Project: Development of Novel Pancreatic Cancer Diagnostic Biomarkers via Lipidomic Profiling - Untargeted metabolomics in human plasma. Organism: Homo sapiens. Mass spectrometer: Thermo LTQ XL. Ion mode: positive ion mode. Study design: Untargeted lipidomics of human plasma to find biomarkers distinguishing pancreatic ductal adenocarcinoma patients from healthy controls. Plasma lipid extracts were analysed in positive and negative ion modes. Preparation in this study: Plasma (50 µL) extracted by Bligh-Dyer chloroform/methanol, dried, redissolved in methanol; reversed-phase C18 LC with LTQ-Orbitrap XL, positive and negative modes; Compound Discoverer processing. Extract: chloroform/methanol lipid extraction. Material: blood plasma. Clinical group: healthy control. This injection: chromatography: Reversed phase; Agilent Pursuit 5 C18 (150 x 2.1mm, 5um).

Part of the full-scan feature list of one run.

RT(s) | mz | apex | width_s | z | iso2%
90 | 224.185 | 1.1e6 | 3 | - | -
92 | 359.202 | 2.4e6 | 4 | - | -
92 | 391.228 | 1.8e6 | 4 | - | -
100 | 405.244 | 1.1e6 | 3 | - | -
100 | 373.218 | 8.9e5 | 2 | - | -
102 | 121.122 | 3.2e7 | 44 | - | -
102 | 61.064 | 9.1e6 | 158 | - | -
105 | 376.258 | 4.2e7 | 10 | 1 | 2
105 | 393.285 | 2.4e7 | 20 | 1 | -
105 | 398.239 | 9.9e6 | 25 | 1 | -
109 | 104.114 | 1.2e6 | 112 | - | -
109 | 79.075 | 3.2e6 | 165 | - | -
119 | 286.143 | 5.1e6 | 7 | 1 | -
119 | 260.193 | 5.7e5 | 17 | - | -
120 | 145.016 | 1.2e6 | 80 | - | -
127 | 316.247 | 5.8e5 | 6 | - | -
129 | 83.046 | 4.6e5 | 6 | - | -
129 | 185.117 | 3.9e5 | 8 | - | -
129 | 157.083 | 7.0e5 | 55 | - | -
129 | 189.096 | 4.0e5 | 7 | - | -
131 | 135.101 | 1.2e6 | 93 | - | -
136 | 260.236 | 3.9e6 | 6 | 1 | -
138 | 358.200 | 5.9e5 | 5 | - | -
142 | 83.046 | 4.8e5 | 5 | - | -
150 | 121.122 | 3.1e7 | 122 | 1 | -
150 | 103.111 | 1.5e7 | 166 | - | -
150 | 199.168 | 7.2e5 | 40 | - | -
159 | 301.140 | 2.4e6 | 27 | - | -
160 | 274.273 | 6.2e5 | 4 | - | -
162 | 280.161 | 6.3e5 | 29 | - | -
164 | 365.207 | 7.0e5 | 13 | - | -
164 | 301.140 | 2.3e6 | 2 | - | -
168 | 301.215 | 2.5e6 | 9 | - | -
168 | 341.207 | 1.6e6 | 9 | - | -
168 | 290.283 | 8.5e5 | 8 | - | -
168 | 325.215 | 7.3e5 | 12 | - | -
171 | 288.288 | 4.1e6 | 10 | 1 | -
173 | 313.142 | 1.2e6 | 5 | - | -
175 | 259.189 | 1.6e7 | 7 | - | -
175 | 281.171 | 6.7e6 | 7 | - | -
175 | 185.116 | 1.4e6 | 7 | - | -
175 | 260.236 | 4.0e6 | 5 | - | -
175 | 276.216 | 1.4e6 | 6 | - | -
177 | 279.158 | 1.0e7 | 8 | 1 | -
177 | 149.023 | 2.1e6 | 8 | - | -
178 | 205.085 | 2.7e6 | 8 | - | -
178 | 301.140 | 5.4e6 | 8 | 1 | -
179 | 365.207 | 8.4e5 | 2 | - | -
180 | 360.252 | 9.3e5 | 4 | - | -
181 | 135.101 | 9.5e5 | 19 | - | -
185 | 415.291 | 2.1e6 | 6 | - | -
185 | 393.310 | 3.0e7 | 5 | 1 | 3
186 | 288.288 | 2.6e6 | 7 | - | -
190 | 290.283 | 4.4e6 | 8 | 1 | -
190 | 205.085 | 1.2e6 | 36 | - | -
190 | 352.306 | 1.2e6 | 3 | - | -
192 | 279.231 | 1.1e6 | 2 | - | -
198 | 199.168 | 2.5e7 | 5 | 1 | -
198 | 287.221 | 2.1e7 | 5 | 1 | -
198 | 309.202 | 1.5e7 | 5 | 1 | -
198 | 304.247 | 1.4e7 | 5 | 1 | -
198 | 111.116 | 5.5e6 | 5 | - | -
201 | 149.023 | 1.1e6 | 28 | - | -
202 | 260.192 | 6.5e5 | 9 | - | -
202 | 157.083 | 5.3e5 | 4 | - | -
203 | 135.101 | 9.4e5 | 49 | - | -
203 | 280.161 | 8.7e5 | 10 | - | -
204 | 329.257 | 8.6e5 | 3 | - | -
207 | 104.114 | 9.4e5 | 48 | - | -
210 | 468.306 | 3.6e6 | 5 | 1 | -
210 | 490.288 | 9.0e5 | 4 | - | -
211 | 542.321 | 1.2e6 | 4 | - | -
212 | 301.215 | 3.8e6 | 4 | 1 | -
212 | 318.241 | 1.3e6 | 4 | - | -
212 | 323.197 | 2.0e6 | 4 | - | -
213 | 309.202 | 7.3e5 | 5 | - | -
214 | 303.231 | 1.5e6 | 5 | - | -
214 | 343.223 | 9.1e5 | 3 | - | -
218 | 494.322 | 3.3e6 | 5 | 1 | -
218 | 516.304 | 7.5e5 | 4 | - | -
219 | 260.192 | 6.2e5 | 12 | - | -
222 | 228.231 | 7.8e5 | 3 | - | -
225 | 316.319 | 1.8e6 | 10 | - | -
225 | 568.337 | 1.1e6 | 4 | - | -
226 | 482.322 | 5.3e5 | 3 | - | -
226 | 544.337 | 2.0e6 | 5 | - | -
228 | 200.200 | 7.0e5 | 2 | - | -
229 | 520.337 | 1.1e7 | 5 | 1 | -
229 | 542.319 | 1.2e6 | 6 | - | -
230 | 303.231 | 6.0e6 | 4 | 1 | -
230 | 325.212 | 1.8e6 | 4 | - | -
230 | 285.220 | 8.9e5 | 3 | - | -
230 | 320.257 | 1.1e6 | 2 | - | -
231 | 288.267 | 1.2e6 | 6 | - | -
234 | 214.252 | 1.3e6 | 9 | - | -
235 | 344.257 | 5.1e6 | 3 | 1 | -
235 | 327.231 | 4.7e6 | 3 | 1 | -
235 | 349.212 | 2.5e6 | 3 | - | -
235 | 301.140 | 8.4e5 | 8 | - | -
235 | 149.023 | 7.9e5 | 3 | - | -
235 | 281.171 | 6.3e5 | 4 | - | -
237 | 546.354 | 6.8e5 | 2 | - | -
238 | 518.319 | 1.9e6 | 12 | 1 | -
240 | 496.337 | 3.5e7 | 6 | 1 | 4
242 | 270.278 | 6.1e5 | 2 | - | -
244 | 231.250 | 8.7e5 | 11 | - | -
245 | 242.247 | 7.7e5 | 2 | - | -
246 | 522.353 | 1.3e7 | 5 | 1 | -
247 | 230.247 | 6.0e6 | 16 | - | -
247 | 544.335 | 1.1e6 | 4 | - | -
248 | 318.314 | 1.9e6 | 9 | - | -
250 | 316.319 | 2.0e6 | 7 | - | -
251 | 480.343 | 3.0e6 | 4 | - | -
252 | 256.262 | 8.1e6 | 4 | 1 | -
252 | 325.309 | 5.1e6 | 13 | - | -
252 | 343.319 | 3.0e6 | 13 | - | -
252 | 365.301 | 1.5e6 | 12 | - | -
252 | 149.022 | 6.4e5 | 6 | - | -
253 | 510.353 | 1.3e6 | 7 | - | -
253 | 326.312 | 1.1e6 | 8 | - | -
254 | 301.140 | 1.2e6 | 20 | - | -
254 | 283.262 | 6.8e5 | 2 | - | -
254 | 281.171 | 6.8e5 | 8 | - | -
256 | 482.358 | 4.6e6 | 4 | 1 | -
257 | 282.278 | 6.4e6 | 4 | 1 | -
257 | 279.158 | 3.1e6 | 22 | - | -
257 | 269.225 | 2.0e6 | 4 | - | -
258 | 270.278 | 3.2e6 | 4 | - | -
259 | 228.231 | 1.8e7 | 4 | 1 | -
259 | 346.272 | 1.3e6 | 3 | - | -
260 | 353.265 | 1.0e6 | 4 | - | -
263 | 281.171 | 5.6e5 | 4 | - | -
263 | 135.101 | 5.1e5 | 13 | - | -
263 | 284.293 | 1.9e6 | 3 | - | -
263 | 283.273 | 1.3e6 | 3 | - | -
263 | 149.023 | 6.2e5 | 4 | - | -
263 | 199.168 | 5.4e5 | 8 | - | -
265 | 546.350 | 2.2e6 | 4 | 1 | -
265 | 524.368 | 1.2e7 | 5 | 1 | 5
266 | 104.114 | 5.3e5 | 12 | - | -
269 | 298.309 | 1.1e7 | 4 | 1 | -
272 | 242.247 | 3.8e6 | 4 | 1 | -
273 | 270.278 | 1.1e7 | 4 | 1 | -
273 | 292.260 | 8.3e5 | 2 | - | -
275 | 324.325 | 1.4e6 | 3 | - | -
275 | 281.171 | 6.3e5 | 4 | - | -
276 | 312.325 | 7.1e5 | 2 | - | -
277 | 135.101 | 4.6e5 | 2 | - | -
279 | 413.264 | 4.8e6 | 6 | 1 | -
279 | 284.293 | 3.3e6 | 4 | - | -
279 | 149.022 | 2.6e6 | 5 | - | -
280 | 391.282 | 2.1e7 | 5 | 1 | -
282 | 473.316 | 1.9e6 | 3 | - | -
282 | 310.309 | 5.8e6 | 4 | 1 | -
283 | 371.314 | 4.4e6 | 5 | 1 | -
283 | 393.296 | 1.3e6 | 3 | - | -
285 | 312.325 | 3.0e6 | 4 | 1 | -
286 | 256.262 | 4.2e7 | 6 | 1 | -
286 | 298.309 | 2.0e6 | 4 | - | -
288 | 301.140 | 7.1e5 | 11 | - | -
288 | 281.171 | 5.5e5 | 8 | - | -
288 | 284.293 | 5.2e5 | 2 | - | -
290 | 336.325 | 1.7e6 | 4 | - | -
290 | 244.262 | 6.7e5 | 8 | - | -
291 | 311.304 | 8.9e5 | 3 | - | -
291 | 260.192 | 3.5e5 | 11 | - | -
292 | 219.173 | 4.8e5 | 4 | - | -
294 | 195.035 | 2.5e5 | 4 | - | -
295 | 325.308 | 3.6e5 | 5 | - | -
295 | 796.545 | 3.9e5 | 3 | - | -
296 | 104.114 | 4.3e5 | 19 | - | -
297 | 326.340 | 8.3e6 | 4 | 1 | -
299 | 282.278 | 6.2e5 | 16 | - | -
299 | 280.262 | 4.8e5 | 3 | - | -
301 | 270.278 | 2.4e6 | 5 | 1 | -
301 | 774.561 | 8.1e5 | 6 | 1 | -
302 | 298.309 | 6.0e6 | 4 | 1 | -
302 | 320.291 | 3.6e5 | 2 | - | -
304 | 352.356 | 7.1e5 | 4 | - | -
304 | 340.356 | 3.2e5 | 3 | - | -
306 | 312.325 | 5.2e5 | 5 | - | -
306 | 149.022 | 2.6e5 | 2 | - | -
307 | 407.384 | 1.3e6 | 14 | - | -
307 | 301.140 | 3.5e5 | 4 | - | -
309 | 360.322 | 2.8e6 | 5 | 1 | -
309 | 457.340 | 1.9e6 | 5 | - | -
310 | 338.340 | 2.6e7 | 5 | 1 | 3
310 | 435.358 | 1.3e7 | 5 | 1 | -
310 | 323.233 | 1.2e6 | 5 | - | -
310 | 98.984 | 7.6e5 | 3 | - | -
314 | 340.356 | 3.3e6 | 4 | 1 | -
316 | 284.293 | 4.1e7 | 5 | 1 | 2
316 | 366.321 | 6.9e5 | 5 | - | -
316 | 445.365 | 6.0e5 | 4 | - | -
320 | 298.309 | 7.8e5 | 5 | - | -
321 | 354.371 | 2.9e5 | 2 | - | -
322 | 199.168 | 2.5e5 | 12 | - | -
322 | 340.319 | 4.4e5 | 5 | - | -
326 | 802.592 | 3.4e5 | 6 | - | -
331 | 308.293 | 1.2e6 | 4 | - | -
331 | 135.101 | 4.5e5 | 62 | - | -
331 | 400.340 | 4.2e5 | 11 | - | -
332 | 104.114 | 3.2e5 | 15 | - | -
333 | 298.309 | 3.1e5 | 2 | - | -
335 | 431.350 | 3.6e5 | 2 | - | -
336 | 429.371 | 3.9e6 | 5 | 1 | -
336 | 469.363 | 4.7e5 | 4 | - | -
336 | 586.436 | 4.2e5 | 3 | - | -
337 | 242.283 | 4.5e6 | 13 | 1 | -
337 | 149.022 | 4.3e5 | 30 | - | -
339 | 340.356 | 6.3e5 | 3 | - | -
339 | 205.085 | 2.7e5 | 4 | - | -
340 | 366.371 | 4.1e5 | 3 | - | -
344 | 675.540 | 1.6e6 | 5 | 1 | -
350 | 701.556 | 1.4e6 | 6 | 1 | -
351 | 312.325 | 4.3e5 | 4 | - | -
352 | 442.351 | 2.0e6 | 5 | 1 | -
353 | 426.355 | 2.3e5 | 6 | - | -
354 | 260.192 | 2.9e5 | 18 | - | -
355 | 104.114 | 2.6e5 | 40 | - | -
355 | 258.278 | 1.7e7 | 27 | 1 | -
355 | 301.140 | 6.9e5 | 14 | - | -
355 | 281.171 | 4.7e5 | 48 | - | -
355 | 209.051 | 3.1e5 | 27 | - | -
355 | 205.085 | 2.9e5 | 5 | - | -
355 | 195.035 | 2.7e5 | 16 | - | -
355 | 280.161 | 2.4e5 | 4 | - | -
357 | 429.370 | 7.1e5 | 7 | - | -
359 | 730.535 | 4.2e5 | 5 | - | -
360 | 689.556 | 4.9e5 | 5 | - | -
361 | 494.564 | 5.5e5 | 15 | - | -
362 | 185.092 | 2.8e5 | 14 | - | -
362 | 205.085 | 2.1e5 | 2 | - | -
367 | 780.551 | 8.1e5 | 6 | 1 | -
374 | 782.567 | 3.6e5 | 6 | 1 | -
375 | 756.550 | 3.1e5 | 7 | - | -
376 | 663.451 | 1.1e6 | 6 | 1 | -
377 | 703.572 | 3.6e6 | 5 | 1 | 9
380 | 806.565 | 5.2e5 | 7 | 1 | -
385 | 379.352 | 2.0e6 | 7 | 1 | -
386 | 732.550 | 3.6e5 | 5 | 1 | -
386 | 729.587 | 1.8e5 | 5 | - | -
388 | 782.567 | 9.2e5 | 5 | 1 | -
390 | 784.572 | 1.2e5 | 4 | - | -
390 | 209.051 | 9.5e4 | 3 | - | -
390 | 445.365 | 1.6e5 | 4 | - | -
396 | 758.566 | 1.4e6 | 10 | 1 | 11
403 | 258.278 | 1.4e6 | 13 | 1 | -
403 | 260.192 | 1.2e5 | 10 | - | -
404 | 209.051 | 1.9e5 | 11 | - | -
404 | 272.293 | 1.8e5 | 12 | - | -
404 | 195.035 | 1.4e5 | 5 | - | -
404 | 199.168 | 1.2e5 | 18 | - | -
406 | 808.582 | 2.0e5 | 8 | - | -
407 | 83.046 | 2.1e5 | 13 | - | -
409 | 185.092 | 2.3e5 | 12 | - | -
409 | 143.045 | 1.7e5 | 12 | - | -
411 | 260.192 | 1.4e5 | 4 | - | -
412 | 429.370 | 6.5e5 | 10 | 1 | -
412 | 301.139 | 3.8e5 | 11 | - | -
412 | 281.171 | 2.5e5 | 6 | - | -
412 | 452.480 | 2.5e5 | 4 | - | -
414 | 784.581 | 1.5e6 | 7 | 1 | -
414 | 61.064 | 3.2e6 | 12 | - | -
415 | 369.349 | 4.6e6 | 5 | - | -
415 | 810.597 | 3.6e5 | 5 | - | -
415 | 742.570 | 1.7e6 | 5 | 1 | -
417 | 370.353 | 1.4e6 | 5 | - | -
418 | 768.587 | 1.6e6 | 5 | 1 | -
418 | 772.581 | 5.2e5 | 5 | - | -
419 | 794.601 | 5.2e5 | 3 | - | -
419 | 115.268 | 3.5e5 | 6 | - | -
419 | 279.158 | 7.5e5 | 4 | - | -
420 | 731.602 | 4.7e5 | 7 | - | -
420 | 272.293 | 2.3e5 | 6 | - | -
420 | 834.596 | 1.7e5 | 5 | - | -
421 | 734.566 | 1.7e5 | 5 | - | -
427 | 762.588 | 1.5e5 | 7 | - | -
428 | 760.583 | 1.3e6 | 9 | 1 | -
431 | 115.014 | 9.0e4 | 5 | - | -
431 | 143.045 | 1.9e5 | 10 | - | -
432 | 185.092 | 2.6e5 | 9 | - | -
435 | 810.596 | 3.7e5 | 7 | 1 | -
436 | 281.171 | 1.5e5 | 8 | - | -
437 | 83.046 | 1.9e5 | 12 | - | -
437 | 301.140 | 1.4e5 | 6 | - | -
437 | 157.083 | 9.9e4 | 3 | - | -
437 | 195.035 | 1.0e5 | 6 | - | -
441 | 786.597 | 1.1e6 | 11 | 1 | 11
452 | 205.085 | 2.2e5 | 6 | - | -
453 | 272.293 | 2.1e5 | 23 | - | -
453 | 280.161 | 1.9e5 | 4 | - | -
453 | 391.282 | 1.8e5 | 6 | - | -
455 | 185.092 | 4.1e5 | 7 | - | -
455 | 143.045 | 2.9e5 | 6 | - | -
455 | 104.114 | 1.9e5 | 46 | - | -
455 | 115.014 | 1.5e5 | 2 | - | -
455 | 421.399 | 2.0e5 | 8 | - | -
459 | 812.613 | 3.8e5 | 10 | 1 | -
465 | 480.512 | 1.2e6 | 8 | 1 | -
466 | 157.082 | 1.8e5 | 11 | - | -
466 | 149.022 | 4.1e5 | 13 | - | -
467 | 135.101 | 3.9e5 | 39 | - | -
467 | 199.168 | 2.3e5 | 25 | - | -
467 | 259.189 | 1.9e6 | 31 | 1 | -
467 | 279.158 | 1.6e6 | 12 | 1 | -
467 | 258.278 | 1.1e6 | 17 | - | -
467 | 205.085 | 3.2e5 | 11 | - | -
467 | 391.282 | 2.6e5 | 9 | - | -
467 | 195.035 | 2.4e5 | 30 | - | -
468 | 325.308 | 2.0e5 | 4 | - | -
472 | 143.045 | 4.7e5 | 5 | - | -
472 | 115.014 | 2.4e5 | 5 | - | -
472 | 185.092 | 6.6e5 | 5 | - | -
473 | 301.139 | 6.5e5 | 19 | - | -
473 | 157.077 | 2.4e5 | 2 | - | -
476 | 759.634 | 4.2e5 | 7 | 1 | -
478 | 785.651 | 1.9e5 | 4 | - | -
480 | 115.014 | 1.8e5 | 3 | - | -
480 | 83.046 | 2.0e5 | 11 | - | -
481 | 788.613 | 4.7e5 | 10 | 1 | -
486 | 270.314 | 1.8e6 | 20 | - | -
488 | 785.650 | 1.6e5 | 4 | - | -
489 | 271.317 | 3.6e5 | 17 | - | -
491 | 811.666 | 3.6e5 | 10 | - | -
495 | 157.083 | 2.0e5 | 7 | - | -
498 | 149.022 | 3.8e5 | 46 | - | -
501 | 260.192 | 2.8e5 | 24 | - | -
502 | 279.158 | 1.7e6 | 48 | 1 | -
502 | 205.085 | 3.3e5 | 27 | - | -
502 | 391.282 | 2.7e5 | 8 | - | -
504 | 286.309 | 1.6e7 | 40 | 1 | 2
510 | 302.143 | 2.3e5 | 3 | - | -
516 | 83.046 | 3.5e5 | 13 | - | -
523 | 508.543 | 2.4e6 | 10 | 1 | -
524 | 83.046 | 4.4e5 | 22 | - | -
524 | 205.085 | 2.9e5 | 4 | - | -
531 | 157.083 | 4.8e5 | 41 | - | -
531 | 369.350 | 4.0e5 | 5 | - | -
532 | 301.140 | 2.0e6 | 37 | 1 | -
532 | 258.278 | 1.7e6 | 41 | - | -
534 | 281.171 | 1.2e6 | 38 | - | -
538 | 464.449 | 1.7e6 | 9 | - | -
540 | 463.446 | 6.2e6 | 9 | - | -
546 | 813.681 | 6.4e5 | 13 | 1 | -
546 | 787.665 | 4.4e5 | 10 | 1 | -
551 | 260.192 | 2.3e5 | 3 | - | -
567 | 205.085 | 2.8e5 | 18 | - | -
570 | 369.350 | 5.4e5 | 34 | - | -
574 | 259.281 | 3.8e5 | 13 | - | -
579 | 205.085 | 2.8e5 | 6 | - | -
584 | 135.101 | 2.9e5 | 3 | - | -
594 | 205.085 | 3.0e5 | 7 | - | -
595 | 258.278 | 2.4e6 | 75 | 1 | -
601 | 122.125 | 3.4e5 | 3 | - | -
603 | 309.202 | 3.4e5 | 23 | - | -
606 | 287.312 | 1.0e6 | 76 | - | -
608 | 286.309 | 5.9e6 | 76 | - | -
608 | 536.574 | 1.2e6 | 14 | 1 | -
608 | 391.282 | 3.8e5 | 10 | - | -
610 | 413.265 | 3.2e5 | 6 | - | -
618 | 205.085 | 3.4e5 | 13 | - | -
621 | 259.281 | 3.8e5 | 7 | - | -
629 | 815.697 | 3.2e5 | 7 | - | -
629 | 157.061 | 2.9e5 | 6 | - | -
637 | 100.998 | 3.1e5 | 13 | - | -
642 | 413.264 | 3.0e5 | 5 | - | -
643 | 157.082 | 7.0e5 | 140 | - | -
643 | 122.125 | 3.8e5 | 15 | - | -
643 | 157.061 | 3.4e5 | 19 | - | -
644 | 100.998 | 2.8e5 | 6 | - | -
655 | 391.282 | 3.5e5 | 51 | - | -
658 | 157.061 | 3.0e5 | 7 | - | -
658 | 226.950 | 3.6e5 | 34 | - | -
658 | 158.963 | 3.4e5 | 3 | - | -
660 | 413.264 | 3.5e5 | 49 | - | -
660 | 149.022 | 4.6e5 | 215 | - | -
671 | 157.061 | 3.3e5 | 3 | - | -
674 | 122.125 | 3.6e5 | 15 | - | -
674 | 205.085 | 3.3e5 | 47 | - | -
680 | 100.998 | 2.8e5 | 4 | - | -
687 | 226.950 | 3.3e5 | 3 | - | -
687 | 122.125 | 3.5e5 | 9 | - | -
688 | 157.061 | 3.4e5 | 7 | - | -
698 | 205.085 | 3.0e5 | 8 | - | -
699 | 122.125 | 3.2e5 | 14 | - | -
702 | 413.265 | 3.0e5 | 11 | - | -
707 | 226.950 | 3.4e5 | 3 | - | -
709 | 157.083 | 6.3e5 | 5 | - | -
711 | 391.282 | 3.1e5 | 10 | - | -
711 | 205.085 | 2.9e5 | 4 | - | -
715 | 367.334 | 4.0e5 | 14 | - | -
716 | 100.998 | 2.9e5 | 8 | - | -
721 | 391.282 | 3.3e5 | 23 | - | -
726 | 522.558 | 3.1e5 | 4 | - | -
727 | 100.998 | 2.9e5 | 5 | - | -
730 | 157.081 | 7.2e5 | 43 | - | -
733 | 100.998 | 3.2e5 | 33 | - | -
734 | 226.950 | 3.0e5 | 6 | - | -
735 | 413.265 | 3.4e5 | 9 | - | -
